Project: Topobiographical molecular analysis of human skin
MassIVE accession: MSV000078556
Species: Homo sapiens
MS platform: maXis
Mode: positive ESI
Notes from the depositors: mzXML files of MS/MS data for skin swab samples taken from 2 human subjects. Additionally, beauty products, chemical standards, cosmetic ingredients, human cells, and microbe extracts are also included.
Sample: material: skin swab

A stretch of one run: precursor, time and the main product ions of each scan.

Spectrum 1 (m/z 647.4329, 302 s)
644.3843:9 630.3506:9 611.3854:8 527.9062:8 441.2397:12 426.1742:9 418.2082:9 365.1382:12 355.1786:9 338.1141:10 337.1049:100 333.1662:20 325.1949:9 315.1251:13 312.6887:8 281.1142:13 281.0908:8 248.1285:11 238.2632:9 213.1093:8 165.0884:11 149.0602:15 147.0802:8 144.1103:8 142.0983:8 129.0684:9 127.1108:8 125.0963:9

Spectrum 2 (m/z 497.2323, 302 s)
495.3253:31 492.4136:17 491.0469:22 478.3752:26 477.2960:18 443.2747:22 411.0954:18 409.2754:18 408.1218:17 386.0370:18 381.0996:23 363.1214:18 331.1654:18 309.1727:17 293.1729:20 279.1152:18 262.1161:37 261.1098:100 247.1557:18 199.0773:17 183.1181:17 155.0830:17 149.0618:18 121.0652:18 110.0321:20 107.0889:18 98.9734:18 95.0861:20

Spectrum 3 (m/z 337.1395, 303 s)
335.2203:91 335.1824:100 332.0596:33 318.2365:28 309.1902:28 285.1557:29 266.1388:30 265.0436:33 256.0963:29 248.0411:32 238.1438:29 232.1228:32 225.1127:28 217.0720:30 208.1036:33 195.1333:28 181.1058:42 175.1147:26 162.0601:29 151.0711:28 147.0828:29 146.9671:26 141.1260:26 135.0864:36 128.0631:34 124.0896:28 121.1046:34 113.0578:30

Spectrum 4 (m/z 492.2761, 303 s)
490.2948:4 475.1937:5 419.2705:4 399.1431:9 345.6701:4 343.1061:5 342.1075:10 341.1028:56 338.1975:4 313.1708:3 309.2147:4 268.7725:4 266.1139:6 265.1063:15 211.1016:10 207.0662:4 196.0927:4 195.0912:6 194.0915:9 193.0857:51 163.0786:5 150.0627:8 149.0602:100 149.0192:9 125.1024:4 123.0795:3 117.0900:43 105.0336:18

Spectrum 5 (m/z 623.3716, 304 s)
620.3765:95 585.3528:85 505.3671:64 462.3442:56 437.2079:56 431.3329:62 417.2375:56 409.2151:62 383.1400:92 355.1977:54 337.1070:85 337.0270:67 324.1346:69 291.1834:54 279.1877:100 256.0995:69 249.1257:59 241.2126:62 227.1258:59 212.0862:54 211.7996:62 209.0781:56 160.9913:56 143.0860:69 127.1109:59 117.0692:59 116.0625:54 99.0783:62

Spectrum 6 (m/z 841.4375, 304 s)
839.3118:33 837.4143:47 781.3074:53 661.2825:38 602.2650:56 601.2701:70 542.2379:45 541.2338:39 481.2155:100 421.1989:35 361.1953:37 361.1689:39 339.1898:45 301.1394:32 281.1495:35 279.1743:79 222.1335:39 221.1335:51 213.1270:53 194.1319:32 192.0916:51 181.1044:51 179.0823:41 169.0992:36 165.0885:40 143.0850:44 130.0710:46 129.0709:44

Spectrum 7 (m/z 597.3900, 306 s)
595.5709:21 595.3474:100 501.3079:21 434.2529:22 432.6717:21 415.2265:21 409.2190:40 355.1722:22 339.0997:29 337.1568:53 337.1089:25 319.1557:25 307.1449:35 288.0536:28 281.1438:22 245.1375:25 231.0729:22 227.1239:28 210.0498:22 194.0738:20 172.7993:20 168.1347:22 165.0885:22 147.0804:20 143.1124:22 126.1036:23 105.0695:21 97.1015:23

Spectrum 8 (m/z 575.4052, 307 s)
558.3376:30 557.3329:62 540.3181:16 539.3234:44 441.1661:11 416.2436:12 415.2320:34 400.2300:17 399.2374:11 397.2169:12 389.2447:11 388.2435:23 387.2384:100 385.2527:12 371.2348:10 369.2264:56 366.1431:12 365.1357:28 338.1068:21 337.1051:92 261.1075:26 246.1451:9 245.1376:29 231.1253:10 227.1280:63 189.1134:11 125.0986:22 91.0557:10

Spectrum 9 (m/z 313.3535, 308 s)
296.0790:7 295.2247:12 295.1830:7 293.2108:7 292.1409:7 289.6892:8 280.2379:11 279.2336:10 277.2172:7 270.2772:12 269.2637:9 268.2636:20 259.1663:14 243.2158:8 229.1217:7 221.0682:7 195.1399:7 193.1256:8 173.1288:7 166.0146:7 151.0418:7 150.0638:12 149.0592:100 137.1269:7 132.9576:7 125.0793:7 105.0332:35 95.0842:7

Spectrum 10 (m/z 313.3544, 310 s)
306.1494:6 298.2246:6 294.2785:20 280.2253:6 279.2284:13 277.2201:10 268.2645:15 261.2252:6 239.0929:6 231.1758:6 217.1952:6 215.0936:6 214.1033:7 160.9939:7 155.1400:6 153.1308:6 150.0631:13 149.0588:100 141.0930:6 141.0080:6 140.1146:6 137.0975:7 125.0949:7 123.1171:6 111.0438:6 107.0824:6 105.0335:29 97.0955:6

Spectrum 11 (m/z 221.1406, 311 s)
215.0360:8 202.1252:7 200.0913:7 194.1181:7 169.0925:8 164.0790:17 163.0752:100 127.0795:7 119.0870:7 109.0603:7 107.0821:5 105.0334:97

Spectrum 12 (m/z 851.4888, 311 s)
736.8195:9 675.9991:8 656.9901:8 645.5488:8 639.3956:9 623.1115:10 573.6655:12 548.3091:9 544.9741:10 439.1967:19 438.1994:39 437.2618:14 437.1912:100 416.2064:13 309.1726:8 307.2041:8 298.1798:8 297.1610:9 292.1137:9 291.1630:8 260.1305:8 251.1191:8 242.1552:8 200.1503:9 175.1094:8 159.1199:10 117.0713:9 91.0508:9

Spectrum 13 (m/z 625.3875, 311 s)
623.3448:10 623.2722:18 593.3218:10 437.2170:10 417.2318:12 417.0750:12 399.2282:10 397.2287:10 339.1109:11 338.1087:23 337.2375:41 337.1731:10 337.1050:100 335.2164:20 326.2021:9 321.1443:10 310.2337:12 283.1618:9 245.0629:9 211.1520:11 211.0748:15 207.0294:9 192.0572:10 189.1176:17 179.1074:9 135.0843:12 107.0535:10 105.0308:10

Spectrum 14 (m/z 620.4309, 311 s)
604.3413:10 603.3430:12 587.3322:7 586.3330:26 585.3304:76 569.3289:10 568.3211:12 567.3162:24 433.2523:6 417.2350:11 416.2380:48 415.2313:100 399.2386:7 398.2202:10 397.2204:39 381.1385:6 379.2079:10 372.6778:6 337.1031:39 245.1398:9 228.1303:12 227.1261:61 171.0995:10 154.0974:9 153.0864:9 125.0966:13 107.0846:13 97.1008:11

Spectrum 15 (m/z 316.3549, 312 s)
314.3292:7 313.3186:5 308.1667:5 296.2275:6 291.0647:5 283.1871:5 279.2245:5 265.1796:6 239.1604:5 235.1008:5 230.1249:5 222.1248:6 217.0223:6 204.0820:5 175.0200:6 173.1261:5 172.0109:5 171.0969:6 158.1033:7 150.0619:21 149.0593:100 143.0836:5 131.0844:10 119.0827:5 106.0879:9 106.0370:12 105.0326:20 102.0931:7

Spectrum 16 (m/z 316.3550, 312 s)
298.3105:4 296.2452:4 279.2285:10 275.1068:4 273.9275:4 257.1060:5 253.2505:4 250.8957:5 249.1446:4 239.2036:4 233.1934:4 227.1039:4 219.2191:4 207.0295:4 203.1800:4 203.0694:4 163.1428:4 157.0253:4 155.1103:4 150.0644:12 149.0591:100 134.1087:4 132.1130:4 126.1021:4 123.0818:4 106.0839:12 105.0334:38 95.0879:4

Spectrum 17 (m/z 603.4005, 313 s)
601.3655:13 595.1153:12 587.3389:16 586.3243:15 585.3264:29 569.3436:22 568.3257:12 567.3209:18 550.3085:16 530.7109:12 514.7878:11 415.2302:39 401.2115:16 398.2269:16 397.2221:18 395.2400:14 367.1376:23 366.1401:28 365.1365:100 351.1087:12 335.2156:12 291.1598:14 283.1149:14 262.1140:14 261.1101:38 227.1277:31 194.1681:12 125.0960:17

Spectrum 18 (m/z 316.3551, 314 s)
279.2297:17 277.1416:7 269.2582:8 261.2186:12 258.0662:7 251.1190:8 244.2169:7 223.1689:8 219.2096:8 207.1380:8 203.1230:7 198.1442:7 185.0440:11 177.9623:7 173.1313:10 173.0476:7 171.1109:9 164.0763:7 163.0755:21 150.0604:23 149.0590:100 141.0858:7 139.1430:9 125.0904:9 106.0888:14 106.0479:13 106.0335:8 105.0336:46

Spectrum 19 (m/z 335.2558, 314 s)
317.1873:28 315.1935:28 311.0562:35 295.2344:37 280.2349:28 253.2027:32 243.1865:28 234.0988:32 228.0634:31 223.0976:42 221.1567:28 219.1743:29 207.1724:35 201.0863:33 195.1388:33 195.1027:29 192.1453:28 167.1127:26 151.0588:31 150.0624:86 149.0641:100 139.1114:32 129.1023:26 129.0707:29 106.0397:37 105.0328:26 98.0656:35 95.0822:32

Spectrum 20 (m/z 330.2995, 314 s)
296.2339:10 295.2285:15 290.1697:5 279.2267:5 277.2130:16 270.1234:5 269.1049:8 261.1158:4 225.1006:4 221.1880:7 221.0089:4 215.1779:5 202.1042:5 195.1324:7 194.1264:6 185.1274:5 176.1105:5 155.1062:12 153.1266:5 150.0626:15 149.1334:4 149.0588:100 148.0851:5 139.1080:7 129.0956:5 127.1131:5 121.1018:5 105.0329:10

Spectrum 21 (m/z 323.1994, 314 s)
321.2057:29 321.1098:100 317.1661:6 305.2036:8 295.1704:11 281.1136:8 260.1773:9 259.1679:14 241.1383:7 230.1398:7 228.1235:6 217.1467:7 217.1188:9 181.0629:6 177.0925:9 176.0823:19 175.0673:11 174.0612:6 171.0825:6 161.0588:20 157.0691:11 146.0818:6 133.0631:10 129.0659:6 123.0441:6 117.0691:6 115.0525:12 105.0685:6

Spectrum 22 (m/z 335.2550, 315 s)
333.3068:34 333.2694:39 333.2099:100 294.1763:44 282.2219:45 281.1942:39 281.0775:37 240.1667:37 239.9664:37 226.1338:32 226.0591:39 223.1361:39 201.1246:32 195.0943:37 183.1367:32 174.1215:37 169.0174:34 168.9993:35 167.1049:35 165.9709:35 162.0018:40 150.0605:94 146.0909:48 137.0973:40 128.9803:35 106.0396:39 105.0342:35 81.8841:37

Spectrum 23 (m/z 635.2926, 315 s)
632.3571:8 615.3682:9 560.2840:13 559.2773:18 546.2668:6 497.2603:6 428.2452:6 386.7322:7 338.1064:6 337.1019:23 335.2122:10 323.1175:13 322.1141:42 321.2000:16 321.1104:100 320.1863:10 319.1899:20 285.7970:6 267.0897:6 262.1640:6 262.1254:7 261.0932:6 260.1732:8 199.1459:8 161.1299:10 161.0996:5 129.0695:10 117.0649:6

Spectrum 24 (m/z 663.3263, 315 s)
500.3064:8 443.2268:7 427.3282:9 420.1498:7 377.3012:8 366.1416:12 365.1349:61 363.0264:7 350.1627:7 340.2023:8 323.1075:17 322.1109:20 321.1081:100 321.0265:7 283.1579:7 281.1875:7 277.1547:7 269.0917:7 265.1340:8 222.1334:7 193.0751:8 179.0247:7 163.0790:10 160.1170:7 158.1357:7 155.1546:8 153.1281:8 139.0738:7

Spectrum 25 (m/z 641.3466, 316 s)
639.3279:30 639.2583:42 624.3724:26 607.3409:28 435.3306:23 432.2663:24 402.3862:24 365.1320:32 343.1719:23 341.1825:28 337.1072:33 295.1798:25 259.1709:40 247.1712:25 223.1362:23 211.0992:24 199.0520:28 171.1188:40 157.1024:36 149.0605:23 143.0854:91 133.1042:29 131.0849:43 129.0700:100 125.0592:29 109.1018:23 107.0836:29 105.0684:38

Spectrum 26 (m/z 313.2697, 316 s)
311.0351:8 296.2222:10 295.2240:44 293.2160:9 293.0964:8 277.2146:21 268.2595:12 239.1972:10 216.1385:8 213.1122:8 211.0940:8 198.0994:8 187.1486:8 179.1405:8 176.1000:8 171.0994:8 165.1319:8 164.1166:8 163.0757:14 150.0603:8 149.0594:100 147.1180:13 136.0843:7 134.1039:9 127.1101:13 105.0708:9 105.0329:56 91.0565:7

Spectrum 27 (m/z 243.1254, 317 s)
233.0626:29 227.2005:60 226.1339:33 225.1838:100 213.1384:33 201.0880:29 197.1882:31 193.1277:32 183.1724:28 180.1865:29 166.0222:28 165.1294:29 164.1803:28 163.0780:31 162.1360:35 157.0475:32 151.1150:32 143.1073:36 142.0959:29 137.1272:28 134.0579:37 127.0078:27 123.1134:47 121.1023:28 119.0839:28 111.0710:28 109.1038:33 105.0328:28

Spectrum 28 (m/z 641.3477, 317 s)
639.3467:60 638.3150:42 506.3640:46 485.2308:62 380.2189:42 335.2171:49 329.1690:38 295.2304:82 268.2218:38 251.1631:45 232.0621:38 223.0828:38 199.1461:77 169.0485:38 163.1120:38 157.1036:85 155.0838:65 145.1002:82 143.0861:75 135.1119:40 131.0836:85 129.0694:62 128.0598:68 125.0976:75 119.0865:100 115.0600:38 105.0674:51 93.0671:54

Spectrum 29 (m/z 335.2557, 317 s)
333.2031:100 317.2067:34 301.1740:38 294.2392:34 282.2722:38 277.2095:36 270.1300:33 258.9037:40 248.1036:36 245.7479:45 243.0315:48 238.9971:36 236.0100:38 231.0879:38 223.1511:33 218.0074:38 211.1374:45 209.0826:33 195.1019:81 191.1929:33 181.9093:36 163.9231:33 155.0854:41 150.0607:60 149.0575:91 141.1259:36 106.0384:69 105.0338:34

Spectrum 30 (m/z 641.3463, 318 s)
639.3169:42 638.3752:42 628.3860:48 607.3344:70 581.2516:57 565.1920:39 561.2973:46 457.2324:42 403.2561:40 337.1029:100 329.1891:40 300.2889:61 293.1611:39 269.1342:54 259.1725:61 235.1373:42 217.1188:39 209.0797:42 201.1585:37 162.1385:39 159.1148:37 157.1009:55 138.1049:37 134.1131:39 133.1004:76 131.0846:57 115.0558:40 109.0675:37
